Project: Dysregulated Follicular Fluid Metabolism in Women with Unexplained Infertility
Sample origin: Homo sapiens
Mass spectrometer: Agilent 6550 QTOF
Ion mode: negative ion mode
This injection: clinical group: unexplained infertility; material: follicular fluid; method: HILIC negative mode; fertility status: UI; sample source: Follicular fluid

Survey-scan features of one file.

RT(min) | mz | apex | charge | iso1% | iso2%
0.15 | 185.8781 | 5.7e2 | - | - | -
0.17 | 248.9763 | 5.0e2 | - | - | -
0.20 | 306.9415 | 3.5e2 | - | - | -
0.22 | 222.8440 | 6.5e2 | - | - | -
0.24 | 127.0043 | 5.2e2 | - | - | -
0.25 | 263.8507 | 5.9e2 | - | - | -
0.25 | 231.8710 | 4.0e2 | - | - | -
0.29 | 171.0190 | 3.4e2 | - | - | -
0.31 | 206.8689 | 5.6e2 | - | - | -
0.31 | 611.1462 | 4.2e2 | - | - | -
0.31 | 114.9894 | 3.3e2 | - | - | -
0.32 | 256.8249 | 3.4e2 | - | - | -
0.36 | 150.8868 | 4.5e2 | - | - | -
0.37 | 166.9212 | 1.1e3 | - | - | -
0.37 | 303.0523 | 5.4e2 | - | - | -
0.37 | 189.8689 | 3.4e2 | - | - | -
0.39 | 315.8339 | 7.6e2 | - | - | -
0.39 | 112.9041 | 3.6e2 | - | - | -
0.41 | 151.9202 | 3.7e2 | - | - | -
0.42 | 225.8957 | 5.8e2 | - | - | -
0.42 | 127.0037 | 3.6e2 | - | - | -
0.44 | 133.0132 | 6.0e2 | - | - | -
0.44 | 249.0366 | 5.2e2 | - | - | -
0.44 | 146.9611 | 3.5e2 | - | - | -
0.44 | 123.0077 | 3.4e2 | - | - | -
0.46 | 255.2345 | 8.3e2 | - | - | -
0.46 | 181.8957 | 7.7e2 | - | - | -
0.46 | 208.8409 | 3.0e2 | - | - | -
0.49 | 196.9402 | 5.8e2 | - | - | -
0.49 | 170.8933 | 4.9e2 | - | - | -
0.49 | 239.9023 | 4.0e2 | - | - | -
0.49 | 312.8831 | 3.8e2 | - | - | -
0.51 | 235.9234 | 3.4e2 | - | - | -
0.54 | 183.9117 | 5.3e2 | - | - | -
0.56 | 247.0396 | 1.0e3 | - | - | -
0.56 | 217.8507 | 8.7e2 | - | - | -
0.56 | 231.8722 | 4.4e2 | - | - | -
0.56 | 185.8795 | 4.3e2 | - | - | -
0.56 | 208.8672 | 3.2e2 | - | - | -
0.57 | 229.8737 | 8.0e2 | - | - | -
